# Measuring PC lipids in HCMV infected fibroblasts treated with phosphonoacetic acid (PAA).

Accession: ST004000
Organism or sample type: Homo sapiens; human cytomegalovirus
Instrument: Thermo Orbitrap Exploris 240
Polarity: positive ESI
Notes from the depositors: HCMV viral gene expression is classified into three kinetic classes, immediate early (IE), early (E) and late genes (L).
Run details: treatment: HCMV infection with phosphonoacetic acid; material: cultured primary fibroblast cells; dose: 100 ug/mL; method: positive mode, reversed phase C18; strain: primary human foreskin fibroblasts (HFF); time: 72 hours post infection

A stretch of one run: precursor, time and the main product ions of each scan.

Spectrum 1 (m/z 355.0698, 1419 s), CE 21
54.942 (101), 73.047 (145), 203.085 (876), 255.139 (108), 285.010 (127), 344.923 (99), 353.068 (94), 353.344 (95), 355.070 (999)

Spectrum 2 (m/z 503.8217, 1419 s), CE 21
57.290 (787), 61.774 (999), 106.329 (832), 109.906 (813), 134.565 (828), 134.572 (741), 139.749 (787), 324.157 (805)

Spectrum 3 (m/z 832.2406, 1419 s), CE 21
188.929 (49), 217.252 (50), 221.084 (110), 239.096 (67), 260.298 (51), 281.051 (110), 299.062 (150), 341.018 (56), 355.070 (518), 359.028 (83), 415.037 (70), 469.217 (50), 489.057 (63), 502.295 (48), 548.623 (60), 766.740 (56), 832.240 (999)

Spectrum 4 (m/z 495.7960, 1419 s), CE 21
143.921 (936), 165.845 (828), 182.212 (891), 217.813 (999), 408.498 (936), 455.465 (979), 457.993 (911)

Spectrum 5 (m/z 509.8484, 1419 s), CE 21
64.055 (745), 78.871 (761), 361.843 (881), 415.358 (809), 449.314 (999), 494.129 (919)

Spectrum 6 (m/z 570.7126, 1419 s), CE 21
83.945 (121), 111.974 (107), 145.931 (111), 203.086 (999), 231.183 (134), 354.173 (123), 373.698 (99), 442.001 (113), 495.797 (110)

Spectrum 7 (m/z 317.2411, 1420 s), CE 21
81.109 (310), 102.128 (999), 105.935 (287), 121.110 (341), 148.121 (327), 174.960 (322), 203.071 (334), 214.024 (336), 255.124 (429), 286.309 (334), 299.162 (463)

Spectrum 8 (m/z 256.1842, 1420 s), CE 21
50.932 (16), 56.980 (15), 94.895 (11), 167.056 (15), 191.946 (13), 194.009 (123), 202.066 (29), 256.184 (999)

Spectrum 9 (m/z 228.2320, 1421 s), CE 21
111.848 (49), 136.036 (57), 203.086 (286), 228.232 (999)

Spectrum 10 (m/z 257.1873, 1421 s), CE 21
119.008 (96), 177.801 (98), 195.012 (136), 257.188 (999)

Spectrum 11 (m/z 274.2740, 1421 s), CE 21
56.903 (140), 158.964 (146), 274.274 (999)

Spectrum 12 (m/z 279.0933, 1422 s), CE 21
67.897 (108), 149.023 (999), 167.034 (244), 175.002 (104), 205.955 (121), 256.870 (101), 279.093 (745)

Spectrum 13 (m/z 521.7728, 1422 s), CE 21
78.105 (236), 116.982 (206), 133.165 (224), 203.086 (999), 330.845 (335)

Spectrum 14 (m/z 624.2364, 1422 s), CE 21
88.874 (441), 90.062 (377), 190.052 (387), 193.030 (378), 225.042 (576), 239.095 (472), 295.103 (617), 316.931 (328), 369.121 (392), 624.236 (999)

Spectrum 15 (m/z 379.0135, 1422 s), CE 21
59.086 (198), 69.888 (161), 91.051 (145), 110.952 (170), 132.098 (166), 203.085 (999), 271.696 (151), 285.077 (152), 306.135 (160), 348.955 (145), 379.014 (323)

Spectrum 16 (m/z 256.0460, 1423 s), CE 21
80.952 (61), 148.820 (51), 168.799 (61), 177.003 (62), 194.009 (481), 220.137 (62), 223.195 (56), 225.287 (59), 237.794 (62), 256.046 (999)

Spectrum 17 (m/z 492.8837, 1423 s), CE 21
76.036 (125), 102.128 (999), 110.994 (133), 158.964 (264), 252.988 (127), 419.868 (116), 483.874 (112)

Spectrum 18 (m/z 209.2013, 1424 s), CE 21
118.032 (15), 151.077 (15), 188.228 (17), 209.201 (999)

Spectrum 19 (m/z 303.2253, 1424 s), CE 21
51.403 (237), 60.714 (257), 63.210 (283), 67.661 (263), 70.367 (244), 70.382 (237), 73.672 (309), 89.508 (267), 102.128 (999), 115.375 (261), 117.321 (258), 130.222 (249), 135.283 (230), 149.194 (260), 225.755 (253), 270.539 (280)

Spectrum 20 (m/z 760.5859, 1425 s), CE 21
102.955 (144), 149.045 (204), 167.194 (170), 184.073 (869), 206.831 (163), 221.085 (385), 225.043 (201), 239.095 (222), 281.051 (336), 282.051 (201), 299.062 (589), 301.059 (399), 351.761 (173), 360.028 (202), 417.034 (246), 449.178 (170), 505.108 (294), 760.586 (999)

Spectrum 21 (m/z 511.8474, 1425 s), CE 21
94.663 (841), 111.984 (811), 116.484 (999), 120.604 (922), 121.507 (958), 207.515 (778), 255.613 (759), 275.487 (719), 296.668 (786), 348.912 (809), 351.385 (837)

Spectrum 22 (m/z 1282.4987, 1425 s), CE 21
147.972 (791), 232.188 (807), 241.966 (923), 580.388 (841), 715.915 (927), 847.360 (999)

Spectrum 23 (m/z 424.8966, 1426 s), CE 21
55.072 (367), 56.023 (350), 59.037 (313), 66.006 (309), 71.106 (326), 139.942 (322), 158.964 (999), 424.897 (940)

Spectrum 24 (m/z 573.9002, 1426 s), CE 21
106.093 (146), 133.108 (165), 199.163 (161), 203.085 (999), 235.093 (179), 269.170 (167), 339.850 (133), 340.405 (166), 362.884 (167), 401.077 (151), 524.361 (149), 525.478 (147)

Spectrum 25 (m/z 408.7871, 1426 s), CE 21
58.073 (143), 203.085 (999), 315.763 (144), 318.792 (417)

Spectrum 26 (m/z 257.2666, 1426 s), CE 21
61.939 (78), 70.897 (58), 121.018 (60), 176.063 (62), 199.836 (74), 246.069 (62), 257.267 (999)

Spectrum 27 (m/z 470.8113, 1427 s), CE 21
67.086 (161), 143.062 (160), 203.085 (999), 443.767 (199)

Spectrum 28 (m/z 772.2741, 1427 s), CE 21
103.088 (408), 131.881 (384), 221.083 (424), 243.054 (391), 293.827 (398), 306.744 (393), 444.202 (399), 507.341 (347), 772.277 (999)

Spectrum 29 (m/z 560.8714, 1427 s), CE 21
158.964 (403), 203.085 (999), 253.028 (161), 412.897 (157), 444.011 (179), 521.867 (151)

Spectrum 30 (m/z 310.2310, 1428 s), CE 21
65.634 (162), 67.520 (166), 72.208 (144), 73.435 (146), 74.413 (155), 77.146 (172), 79.558 (159), 84.553 (154), 144.860 (150), 168.549 (166), 170.295 (147), 207.185 (318), 310.231 (999)

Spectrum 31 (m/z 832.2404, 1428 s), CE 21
110.855 (54), 127.170 (55), 167.056 (54), 203.085 (393), 221.085 (154), 225.043 (72), 239.095 (112), 258.226 (59), 281.051 (65), 299.062 (185), 355.070 (586), 359.026 (67), 415.037 (95), 429.088 (97), 431.262 (61), 460.327 (67), 536.050 (57), 564.356 (51), 820.487 (67), 832.240 (999)

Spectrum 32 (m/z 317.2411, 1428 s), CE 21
82.003 (128), 86.971 (130), 102.128 (476), 114.879 (137), 187.034 (116), 203.086 (999), 211.810 (132)

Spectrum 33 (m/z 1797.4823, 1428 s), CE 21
157.939 (229), 178.653 (244), 195.467 (254), 202.078 (999), 203.085 (291), 223.025 (252), 227.168 (241), 252.832 (242), 279.788 (218), 347.740 (261), 425.250 (220), 471.142 (274), 573.515 (248), 1495.895 (250), 1787.387 (286)

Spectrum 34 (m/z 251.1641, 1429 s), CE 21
72.908 (127), 109.903 (122), 202.078 (668), 203.084 (161), 223.075 (156), 251.164 (999)

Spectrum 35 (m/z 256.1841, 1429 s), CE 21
123.016 (14), 194.009 (137), 202.077 (71), 256.184 (999)

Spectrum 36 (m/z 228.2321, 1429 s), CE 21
160.886 (65), 202.077 (297), 228.232 (999)

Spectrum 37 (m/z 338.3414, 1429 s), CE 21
51.541 (128), 61.631 (160), 73.187 (138), 83.792 (149), 107.808 (135), 120.648 (124), 130.303 (125), 202.077 (824), 230.534 (128), 292.749 (162), 338.341 (999)

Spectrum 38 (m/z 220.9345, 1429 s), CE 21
51.950 (162), 73.091 (149), 80.909 (205), 84.909 (194), 90.977 (593), 149.172 (187), 165.055 (180), 202.078 (999), 220.934 (206)

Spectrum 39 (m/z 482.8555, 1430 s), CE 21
88.963 (183), 111.855 (188), 134.161 (214), 202.078 (999), 203.085 (209), 227.090 (200)

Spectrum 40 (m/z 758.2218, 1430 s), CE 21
91.057 (31), 148.947 (27), 149.045 (76), 167.055 (55), 195.186 (26), 202.078 (149), 203.084 (29), 209.786 (25), 221.084 (39), 225.043 (67), 239.095 (92), 265.130 (27), 281.051 (119), 285.010 (29), 295.105 (35), 299.062 (350), 341.018 (69), 355.070 (111), 359.029 (157), 415.037 (145), 429.087 (139), 503.108 (134), 758.222 (999)

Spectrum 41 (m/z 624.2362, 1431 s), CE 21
198.246 (196), 203.085 (999), 221.084 (360), 239.096 (309), 242.132 (164), 253.088 (209), 334.958 (184), 403.738 (160), 494.333 (155), 539.103 (163), 566.133 (166), 624.235 (657)

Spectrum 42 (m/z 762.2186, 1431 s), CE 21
165.179 (162), 184.074 (434), 203.085 (970), 251.959 (164), 363.304 (173), 450.231 (174), 513.700 (168), 534.353 (166), 580.375 (182), 762.220 (999)

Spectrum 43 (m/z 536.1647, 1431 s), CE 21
56.973 (176), 73.878 (207), 106.984 (165), 120.150 (155), 179.149 (198), 203.085 (999), 272.946 (170), 281.052 (190), 299.061 (344), 346.077 (156), 381.327 (179), 390.921 (209), 448.915 (183), 536.164 (420)

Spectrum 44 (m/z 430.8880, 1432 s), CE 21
64.949 (196), 64.977 (219), 71.096 (197), 88.949 (198), 98.984 (288), 158.964 (878), 203.086 (999), 244.817 (191)

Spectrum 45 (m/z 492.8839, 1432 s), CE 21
92.873 (160), 102.128 (999), 158.964 (369), 237.940 (133), 320.735 (146), 461.166 (138), 492.883 (258)

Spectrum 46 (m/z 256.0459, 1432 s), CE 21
87.881 (65), 114.128 (63), 194.009 (548), 256.046 (999)

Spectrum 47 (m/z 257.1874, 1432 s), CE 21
130.982 (98), 257.188 (999)

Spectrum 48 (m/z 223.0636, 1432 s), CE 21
94.988 (187), 99.909 (192), 111.893 (195), 149.023 (310), 221.001 (178), 223.064 (999)

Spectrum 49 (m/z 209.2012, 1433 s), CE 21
149.023 (20), 172.906 (19), 177.917 (17), 195.862 (18), 203.085 (117), 209.201 (999)

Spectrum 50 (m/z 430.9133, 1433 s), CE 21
54.413 (169), 70.377 (194), 82.198 (170), 129.785 (161), 158.964 (496), 185.635 (181), 203.086 (999), 276.472 (167)

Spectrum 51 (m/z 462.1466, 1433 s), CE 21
175.984 (790), 319.943 (999), 414.985 (901)
